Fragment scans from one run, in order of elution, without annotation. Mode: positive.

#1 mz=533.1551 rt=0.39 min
(362.0968, 100)
(353.0925, 49)
(191.0379, 38)
(272.0663, 35)
(281.0701, 31)
(263.0603, 30)
(182.0339, 21)
(200.0454, 20)
(321.0486, 16)
(344.0852, 16)
(363.0963, 10)
(261.0283, 9)
(279.0363, 7)
(381.0744, 7)
(251.0593, 4)
(332.0843, 4)

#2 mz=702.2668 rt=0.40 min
(362.0963, 100)
(163.0598, 56)
(325.1130, 21)
(145.0494, 19)
(353.0912, 17)
(365.1050, 13)
(272.0656, 7)
(343.1242, 6)
(281.0702, 6)
(363.0989, 6)
(127.0395, 5)
(164.0635, 5)

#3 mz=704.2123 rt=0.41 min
(365.1056, 100)
(362.0971, 28)
(163.0600, 13)
(366.1094, 6)
(353.0918, 6)
(325.1129, 6)
(145.0493, 5)

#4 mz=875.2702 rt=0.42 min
(362.0970, 100)
(533.1532, 11)
(363.0997, 8)
(533.6542, 5)

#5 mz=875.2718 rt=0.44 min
(362.0968, 100)
(533.1534, 12)
(363.0980, 7)
(353.0916, 5)
(533.6600, 4)

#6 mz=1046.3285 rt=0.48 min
(362.0973, 100)
(533.1545, 44)
(533.6550, 22)
(365.1047, 17)
(363.0983, 7)
(325.1150, 6)
(534.1596, 6)
(353.0903, 4)

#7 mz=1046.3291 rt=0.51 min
(362.0972, 100)
(533.1539, 45)
(533.6547, 22)
(365.1067, 18)
(534.1550, 10)
(325.1110, 7)
(363.0981, 7)

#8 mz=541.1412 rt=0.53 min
(277.0013, 100)
(397.0439, 32)
(379.0305, 24)
(234.9885, 18)
(295.0114, 13)
(279.0103, 13)
(337.0185, 11)
(145.0500, 11)
(271.0419, 10)
(258.9874, 9)
(198.9689, 9)
(313.0097, 8)
(97.0321, 8)
(216.9798, 8)
(228.9753, 7)
(319.0113, 7)
(280.0473, 7)
(163.0555, 7)
(398.0421, 7)
(421.0531, 7)
(352.0686, 7)
(264.0685, 6)
(500.0747, 6)
(186.9744, 6)
(199.0179, 6)
(174.9659, 6)
(365.1100, 6)
(289.0471, 6)
(278.0085, 5)
(439.0549, 5)
(273.0674, 5)
(332.0086, 5)
(399.0675, 5)
(300.9966, 5)
(196.9746, 4)
(210.9665, 4)

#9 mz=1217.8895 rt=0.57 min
(362.0967, 100)
(533.1528, 98)
(533.6549, 28)
(365.1063, 20)
(534.1544, 14)
(534.6580, 9)
(325.1131, 9)
(363.1013, 8)
(704.2128, 7)
(343.1195, 7)
(366.1066, 6)
(876.2918, 5)
(535.1502, 5)

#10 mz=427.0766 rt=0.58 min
(261.0264, 100)
(279.0385, 95)
(201.0076, 20)
(189.0024, 18)
(237.0231, 17)
(203.0204, 14)
(195.0147, 14)
(143.0011, 13)
(362.0926, 12)
(321.0562, 11)
(158.9953, 11)
(262.0305, 9)
(200.0452, 9)
(170.9990, 8)
(213.0089, 8)
(140.0163, 8)
(201.0647, 7)
(297.0840, 7)
(82.0646, 7)
(235.9885, 7)
(240.0140, 7)
(207.0144, 6)
(177.0062, 6)
(297.0489, 6)
(110.9730, 6)
(263.0241, 6)
(163.0700, 5)
(173.0132, 5)
(152.9861, 5)
(267.0569, 5)
(305.0652, 5)
(363.0664, 5)

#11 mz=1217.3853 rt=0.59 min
(362.0974, 100)
(533.1565, 80)
(533.6560, 28)
(365.1054, 16)
(363.1013, 11)
(534.1520, 10)
(704.2142, 10)
(704.7141, 7)
(534.6684, 6)
(325.1119, 6)
(876.2888, 6)
(343.1233, 4)

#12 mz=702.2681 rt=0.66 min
(362.0971, 100)
(163.0603, 26)
(365.1067, 17)
(353.0921, 15)
(325.1150, 12)
(145.0493, 9)
(272.0667, 7)
(363.1010, 7)
(281.0712, 7)

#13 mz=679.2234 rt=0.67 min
(365.1047, 100)
(366.1103, 21)
(337.1034, 11)
(264.0683, 5)

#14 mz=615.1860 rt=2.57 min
(337.1039, 100)
(338.1073, 22)
(301.0721, 18)
(302.0817, 7)

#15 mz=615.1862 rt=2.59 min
(337.1030, 100)
(301.0726, 21)
(338.1095, 12)
(323.0531, 6)
(339.1098, 5)
(302.0757, 5)
(251.0331, 4)
(339.2124, 4)
(278.0701, 4)

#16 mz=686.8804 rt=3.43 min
(230.1132, 100)
(365.2056, 59)
(572.3306, 50)
(183.1472, 49)
(211.1456, 39)
(195.0762, 38)
(119.0823, 35)
(282.1790, 27)
(205.1168, 23)
(573.3317, 23)
(478.3018, 21)
(413.7295, 21)
(572.8243, 20)
(252.1138, 19)
(456.2716, 18)
(448.2289, 16)
(513.7784, 14)
(334.1937, 14)
(298.1811, 13)
(519.2599, 13)
(587.3632, 13)
(365.7069, 12)
(588.3719, 12)
(615.3545, 12)
(202.1163, 10)
(110.0716, 10)
(212.1013, 10)
(416.2544, 10)
(379.2315, 9)
(450.3026, 9)
(630.3696, 9)
(405.2229, 9)
(415.2545, 9)
(470.2726, 9)
(184.1522, 9)
(237.1378, 8)

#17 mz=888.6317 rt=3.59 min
(286.1756, 100)
(183.1477, 61)
(211.1416, 40)
(287.1767, 21)
(120.0807, 21)
(219.1165, 15)
(348.1532, 12)
(215.1331, 12)
(191.1229, 12)
(184.1515, 11)
(310.2250, 11)
(659.3005, 11)
(192.1245, 11)
(129.1009, 9)
(881.4707, 9)
(240.1368, 8)
(436.2362, 8)
(328.1397, 8)
(592.8391, 8)
(623.7356, 8)
(639.2936, 7)
(730.3553, 7)
(286.2330, 7)
(738.1312, 7)
(385.2337, 7)
(737.8297, 7)
(771.0863, 7)
(144.0626, 7)
(490.7705, 7)
(259.0996, 7)
(233.1090, 7)
(676.3245, 7)
(90.9778, 6)
(619.9611, 6)
(681.3072, 6)

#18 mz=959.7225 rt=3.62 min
(286.1766, 100)
(211.1449, 22)
(287.1797, 21)
(183.1494, 20)
(858.3809, 8)
(858.8934, 7)
(189.1223, 7)
(171.1171, 5)
(284.1626, 4)

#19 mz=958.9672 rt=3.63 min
(286.1753, 100)
(183.1499, 26)
(211.1446, 20)
(287.1793, 19)
(385.2445, 9)
(858.4124, 7)
(189.1270, 6)
(212.1505, 6)
(143.1177, 4)
(288.1782, 4)

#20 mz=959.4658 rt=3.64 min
(286.1762, 100)
(287.1823, 17)
(211.1463, 16)
(183.1487, 15)
(858.4157, 8)
(171.1093, 8)
(858.9030, 7)
(184.1508, 6)
(385.2376, 5)
(673.3269, 4)
(189.1222, 4)

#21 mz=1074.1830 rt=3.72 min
(286.1786, 100)
(211.1454, 21)
(287.1784, 18)
(902.3852, 13)
(979.4494, 12)
(183.1481, 11)
(288.1826, 10)
(979.1116, 9)
(788.2604, 9)
(190.1247, 9)
(775.3276, 8)
(758.7999, 8)
(385.2499, 8)
(175.0729, 8)
(692.7852, 8)
(919.8944, 7)
(902.0575, 7)
(945.8002, 7)
(940.0849, 7)
(845.7355, 7)
(846.0865, 7)
(886.7211, 7)
(622.0878, 6)
(940.4648, 6)
(141.0733, 6)
(343.1417, 6)
(844.8869, 6)
(133.0592, 6)
(908.8962, 6)
(932.8924, 6)
(778.9178, 6)
(980.7850, 6)
(379.1949, 6)
(856.4417, 6)
(814.2975, 6)
(839.3510, 6)

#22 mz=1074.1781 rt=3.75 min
(286.1775, 100)
(211.1488, 15)
(183.1490, 15)
(287.1767, 13)
(385.2485, 12)
(189.1229, 8)
(945.8057, 7)
(875.7237, 6)
(940.4501, 6)
(315.1336, 5)
(184.1516, 5)
(542.7466, 5)
(812.3702, 4)
(813.0230, 4)
(689.1302, 4)
(350.1456, 4)
(901.4033, 4)
(578.7323, 4)

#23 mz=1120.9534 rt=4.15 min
(862.4760, 100)
(199.1799, 76)
(426.2282, 72)
(711.3935, 69)
(757.9310, 66)
(341.2227, 65)
(895.9907, 55)
(784.9413, 54)
(469.2765, 53)
(572.3313, 53)
(1120.9530, 52)
(691.3548, 50)
(666.3773, 46)
(896.4925, 45)
(785.4341, 45)
(227.1768, 44)
(1081.9327, 44)
(729.3951, 44)
(280.1693, 40)
(896.9896, 40)
(933.5133, 39)
(485.2420, 38)
(572.8204, 38)
(807.4592, 37)
(408.2262, 37)
(169.1305, 37)
(814.9514, 36)
(448.2288, 35)
(863.4706, 34)
(1108.6248, 34)
(1099.5945, 34)
(281.1672, 32)
(940.5351, 32)
(243.1051, 32)
(132.0754, 31)
(1101.0980, 30)

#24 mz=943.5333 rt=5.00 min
(226.1194, 100)
(183.1489, 46)
(211.1446, 45)
(436.2566, 31)
(354.1806, 28)
(323.1719, 28)
(198.1235, 27)
(453.2480, 17)
(511.2843, 17)
(624.3743, 17)
(226.1550, 16)
(295.1765, 16)
(325.1847, 14)
(327.1653, 14)
(101.0727, 13)
(110.0708, 12)
(115.0876, 12)
(217.1320, 12)
(340.1620, 12)
(228.1311, 11)
(507.2270, 11)
(552.3101, 11)
(199.1120, 11)
(260.1092, 11)
(905.4907, 11)
(470.2535, 11)
(862.4843, 11)
(181.1000, 11)
(484.7878, 11)
(583.3348, 10)
(200.1063, 10)
(298.1712, 10)
(268.1692, 10)
(342.1820, 10)
(598.3084, 10)
(410.2378, 9)

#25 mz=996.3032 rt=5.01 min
(226.1204, 100)
(211.1442, 46)
(183.1483, 45)
(323.1735, 29)
(436.2547, 28)
(136.0751, 27)
(453.2434, 24)
(410.2388, 20)
(198.1260, 19)
(115.0859, 18)
(110.0704, 17)
(226.1544, 17)
(217.1342, 17)
(340.1600, 16)
(598.3016, 15)
(624.3694, 15)
(268.1656, 14)
(511.2860, 14)
(199.1068, 14)
(339.2024, 14)
(716.3583, 14)
(169.0975, 14)
(245.1288, 13)
(327.1686, 13)
(354.1743, 13)
(309.1558, 13)
(507.2275, 13)
(396.2261, 12)
(454.2477, 12)
(282.1851, 11)
(324.2279, 11)
(227.1194, 11)
(212.1479, 11)
(470.2479, 11)
(697.3677, 10)
(421.2821, 10)

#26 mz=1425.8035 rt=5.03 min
(226.1176, 100)
(436.2556, 65)
(624.3702, 34)
(183.1487, 29)
(323.1706, 26)
(511.2875, 23)
(211.1428, 22)
(1190.4126, 21)
(598.3013, 20)
(470.2465, 19)
(327.1662, 19)
(1059.6104, 17)
(198.1227, 16)
(437.2586, 16)
(1190.1617, 15)
(440.2559, 15)
(101.0703, 13)
(257.1256, 13)
(946.5432, 12)
(339.2082, 12)
(484.7856, 12)
(212.1480, 11)
(697.3696, 11)
(408.2608, 11)
(1060.6174, 11)
(129.1036, 10)
(640.3751, 10)
(1422.8031, 10)
(721.4227, 10)
(227.1222, 9)
(1134.2841, 9)
(1190.6926, 9)
(599.3016, 9)
(640.8817, 9)
(1354.4369, 9)
(415.2556, 9)

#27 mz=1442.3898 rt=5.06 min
(226.1178, 100)
(1440.3079, 50)
(129.1009, 35)
(1440.4998, 30)
(1419.0854, 28)
(436.2545, 28)
(1439.9934, 25)
(1440.7118, 25)
(1440.2062, 22)
(437.2517, 22)
(1408.1877, 21)
(1415.7928, 20)
(1439.0667, 20)
(1439.8529, 19)
(1440.3911, 19)
(511.2906, 19)
(86.0985, 18)
(409.2580, 16)
(1440.0922, 16)
(640.8805, 16)
(440.2483, 16)
(640.3835, 16)
(183.1473, 15)
(862.4656, 15)
(198.1206, 15)
(1438.2688, 14)
(598.3088, 14)
(454.2398, 14)
(211.1418, 14)
(322.1839, 13)
(323.1685, 13)
(1415.5780, 13)
(1419.2004, 13)
(1438.7140, 13)
(1418.8849, 13)
(84.0457, 12)

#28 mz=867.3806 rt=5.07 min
(226.1183, 100)
(183.1482, 57)
(211.1435, 56)
(354.1790, 33)
(198.1234, 31)
(227.1206, 26)
(217.1334, 25)
(323.1742, 24)
(129.1031, 21)
(624.3655, 21)
(115.0854, 20)
(226.1539, 20)
(197.1315, 19)
(453.2410, 19)
(436.2537, 18)
(169.1333, 17)
(136.0741, 16)
(511.2834, 16)
(181.0971, 15)
(230.1146, 15)
(184.1527, 14)
(598.2946, 14)
(233.1286, 14)
(566.3287, 14)
(340.1607, 14)
(324.1824, 13)
(280.1657, 13)
(464.2254, 13)
(578.3188, 13)
(340.1885, 12)
(466.2458, 12)
(339.2002, 12)
(268.1636, 11)
(268.1295, 11)
(212.1422, 11)
(245.1296, 11)

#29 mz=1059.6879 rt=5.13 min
(226.1189, 100)
(183.1472, 39)
(211.1430, 36)
(511.2842, 27)
(323.1728, 26)
(198.1237, 25)
(436.2535, 22)
(507.2169, 22)
(410.2398, 19)
(340.1659, 18)
(624.3710, 17)
(473.2307, 16)
(453.2411, 16)
(115.0872, 16)
(325.1880, 15)
(578.3063, 15)
(200.1348, 15)
(260.1030, 14)
(136.0725, 14)
(354.1703, 14)
(197.1283, 13)
(327.1633, 13)
(169.1353, 13)
(169.0939, 12)
(598.2960, 12)
(217.1350, 12)
(663.4049, 12)
(697.3658, 12)
(268.1676, 11)
(245.1265, 11)
(282.1781, 11)
(356.1981, 11)
(553.2960, 11)
(261.1242, 11)
(677.4039, 11)
(326.1766, 11)

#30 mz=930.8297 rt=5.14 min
(226.1182, 100)
(183.1486, 47)
(211.1450, 30)
(197.1273, 24)
(198.1239, 23)
(323.1723, 18)
(436.2505, 18)
(511.2877, 18)
(453.2467, 17)
(318.1440, 17)
(309.1563, 16)
(327.1675, 15)
(367.2337, 15)
(110.0714, 14)
(354.1763, 13)
(624.3758, 13)
(185.0946, 12)
(422.2357, 12)
(410.2376, 12)
(136.0735, 11)
(226.1541, 11)
(325.1852, 11)
(666.3594, 11)
(245.1268, 11)
(342.1877, 11)
(379.2292, 11)
(697.3586, 11)
(101.0723, 11)
(261.1220, 11)
(200.1407, 10)
(294.1849, 10)
(169.1326, 10)
(862.4885, 10)
(408.2594, 10)
(480.3161, 10)
(282.1765, 9)

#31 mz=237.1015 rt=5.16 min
(237.0980, 100)
(219.0857, 38)
(183.0717, 19)
(159.0351, 7)
(176.0860, 7)
(119.0180, 7)
(134.0813, 7)
(149.0188, 7)
(201.0752, 7)
(195.0193, 6)
(147.0713, 6)
(201.0344, 6)
(130.9953, 5)
(221.8891, 5)
(226.9398, 5)
(113.0522, 5)
(169.8874, 5)

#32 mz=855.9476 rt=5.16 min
(226.1189, 100)
(211.1442, 60)
(183.1513, 43)
(323.1697, 37)
(354.1789, 29)
(217.1335, 29)
(198.1263, 24)
(640.3648, 24)
(436.2574, 22)
(245.1264, 22)
(507.2354, 22)
(339.2008, 22)
(453.2417, 20)
(729.4105, 19)
(169.1305, 18)
(697.3768, 18)
(233.1276, 17)
(812.4324, 17)
(197.1290, 17)
(624.3670, 17)
(309.1629, 16)
(209.0899, 16)
(578.2958, 15)
(226.1482, 14)
(324.2233, 14)
(372.1531, 14)
(227.0996, 14)
(243.1431, 14)
(484.2518, 14)
(711.3959, 13)
(212.1434, 13)
(340.1868, 13)
(252.1086, 13)
(753.4363, 13)
(770.4614, 13)
(325.1881, 12)

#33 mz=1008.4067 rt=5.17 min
(226.1179, 100)
(183.1477, 44)
(436.2514, 32)
(211.1449, 31)
(198.1228, 28)
(323.1707, 27)
(136.0754, 25)
(511.2841, 22)
(327.1633, 20)
(453.2413, 19)
(226.1539, 18)
(410.2396, 18)
(354.1761, 17)
(889.5470, 17)
(197.1266, 17)
(101.0711, 17)
(309.1558, 16)
(624.3730, 16)
(245.1244, 15)
(261.1252, 15)
(356.1888, 15)
(470.2479, 14)
(217.1334, 14)
(473.2384, 14)
(299.2052, 14)
(776.4677, 14)
(260.1022, 13)
(549.3130, 13)
(339.2048, 13)
(411.2396, 13)
(862.4709, 13)
(408.2567, 13)
(454.2380, 13)
(834.5063, 11)
(227.1209, 11)
(86.0954, 11)

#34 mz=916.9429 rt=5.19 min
(226.1191, 100)
(211.1453, 59)
(183.1491, 55)
(507.2233, 30)
(624.3691, 26)
(323.1684, 24)
(640.3806, 24)
(339.2032, 21)
(136.0748, 20)
(226.1544, 20)
(697.3680, 20)
(198.1269, 18)
(354.1787, 18)
(422.2389, 16)
(217.1340, 16)
(436.2575, 16)
(598.3058, 14)
(533.3081, 14)
(268.1285, 14)
(309.1542, 14)
(327.1678, 14)
(753.4332, 14)
(110.0714, 13)
(453.2436, 13)
(445.2431, 13)
(101.0748, 13)
(252.1092, 13)
(115.0877, 13)
(606.3565, 12)
(640.8875, 12)
(511.2856, 12)
(197.1325, 12)
(397.2313, 12)
(227.1207, 11)
(396.2224, 11)
(444.2388, 11)

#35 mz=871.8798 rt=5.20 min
(226.1184, 100)
(211.1434, 58)
(198.1239, 28)
(183.1492, 27)
(233.1266, 21)
(327.1622, 18)
(159.0925, 16)
(261.1215, 16)
(101.0710, 16)
(426.2375, 16)
(816.8768, 16)
(226.1526, 15)
(115.0858, 15)
(245.1277, 15)
(566.3315, 15)
(120.0838, 14)
(280.1593, 14)
(354.1721, 14)
(598.3047, 14)
(227.1122, 13)
(511.2925, 12)
(437.2117, 12)
(268.1642, 12)
(437.2519, 11)
(578.2911, 11)
(318.1446, 11)
(212.1408, 11)
(323.1750, 10)
(550.3024, 10)
(408.2582, 10)
(549.3131, 10)
(697.3769, 10)
(663.4213, 10)
(565.3087, 10)
(310.1566, 10)
(570.2951, 10)

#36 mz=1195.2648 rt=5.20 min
(226.1187, 100)
(399.2202, 55)
(436.2563, 55)
(381.2155, 51)
(286.1396, 45)
(1059.6179, 39)
(624.3759, 37)
(183.1467, 33)
(211.1441, 31)
(268.1284, 31)
(1143.6467, 29)
(339.2035, 27)
(198.1238, 27)
(470.2403, 26)
(323.1697, 25)
(382.2127, 25)
(354.1776, 25)
(327.1643, 23)
(511.2932, 23)
(598.3007, 23)
(356.1958, 20)
(862.4809, 20)
(408.2608, 20)
(252.1090, 20)
(437.2538, 17)
(487.2715, 17)
(355.1882, 16)
(471.2414, 16)
(1060.6320, 16)
(440.2547, 16)
(697.3643, 16)
(205.1172, 16)
(280.1703, 15)
(388.1646, 15)
(227.1194, 14)
(453.2523, 14)

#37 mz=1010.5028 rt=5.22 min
(226.1195, 100)
(183.1504, 43)
(211.1439, 38)
(473.2369, 24)
(453.2387, 22)
(511.2851, 22)
(354.1747, 20)
(436.2560, 19)
(323.1717, 19)
(197.1257, 19)
(624.3672, 18)
(115.0850, 16)
(198.1222, 16)
(327.1652, 15)
(184.1501, 14)
(507.2204, 14)
(260.1080, 14)
(245.1295, 13)
(226.1542, 12)
(578.2830, 12)
(169.1319, 12)
(227.1236, 12)
(212.1434, 12)
(217.1314, 12)
(367.2317, 12)
(776.4620, 11)
(183.1162, 11)
(410.2397, 11)
(396.2554, 11)
(297.1527, 11)
(324.2244, 11)
(552.3165, 10)
(408.2214, 10)
(484.2674, 10)
(763.4168, 10)
(309.1528, 10)

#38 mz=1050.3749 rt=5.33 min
(226.1195, 100)
(211.1449, 57)
(436.2600, 38)
(323.1689, 36)
(183.1486, 35)
(227.1231, 32)
(466.2510, 28)
(268.1694, 28)
(453.2470, 25)
(566.3231, 24)
(367.2367, 23)
(911.4994, 22)
(198.1217, 21)
(697.3688, 21)
(624.3668, 21)
(101.0736, 21)
(203.1190, 20)
(226.1533, 20)
(200.1372, 20)
(408.2552, 19)
(257.1250, 18)
(533.2994, 18)
(340.1728, 18)
(169.1002, 18)
(509.3072, 18)
(410.2317, 18)
(511.2973, 17)
(424.2618, 17)
(245.1325, 17)
(356.1837, 17)
(110.0713, 16)
(309.1527, 16)
(339.1825, 15)
(169.1336, 15)
(456.2684, 14)
(581.2815, 14)

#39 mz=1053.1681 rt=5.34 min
(226.1177, 100)
(211.1464, 48)
(183.1477, 40)
(198.1293, 32)
(436.2528, 30)
(110.0703, 29)
(453.2461, 29)
(323.1734, 27)
(197.1293, 27)
(203.1222, 26)
(354.1788, 22)
(470.2374, 21)
(294.1880, 19)
(205.1216, 17)
(408.2620, 17)
(310.2060, 16)
(511.2887, 16)
(598.3154, 15)
(334.1790, 15)
(625.3764, 15)
(507.2171, 15)
(410.2430, 15)
(115.0862, 14)
(624.3749, 13)
(367.2315, 13)
(440.2482, 13)
(473.2407, 13)
(308.1953, 13)
(181.0973, 13)
(372.1523, 13)
(454.2486, 13)
(727.9446, 12)
(282.1830, 12)
(363.1648, 12)
(257.1210, 12)
(663.4147, 12)

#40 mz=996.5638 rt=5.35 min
(226.1191, 100)
(211.1431, 45)
(354.1791, 36)
(183.1525, 34)
(323.1700, 34)
(453.2503, 24)
(198.1224, 24)
(257.1265, 22)
(436.2538, 21)
(862.4799, 21)
(268.1310, 20)
(212.1489, 19)
(233.1288, 17)
(169.1355, 16)
(437.2295, 16)
(342.1891, 14)
(473.2427, 13)
(889.5187, 13)
(846.4209, 13)
(511.2805, 13)
(624.3746, 13)
(470.2357, 13)
(115.0837, 13)
(217.1308, 12)
(325.1925, 12)
(324.2263, 12)
(448.2334, 12)
(212.1037, 12)
(381.2100, 12)
(578.2997, 12)
(939.5520, 11)
(480.3174, 11)
(776.4427, 11)
(357.1838, 11)
(550.3334, 11)
(547.3041, 11)

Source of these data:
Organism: Homo sapiens
Mass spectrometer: maXis
Method: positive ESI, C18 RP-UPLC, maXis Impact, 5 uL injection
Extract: methanol-water (4:1)
Clinical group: healthy
Material: breast milk
MassIVE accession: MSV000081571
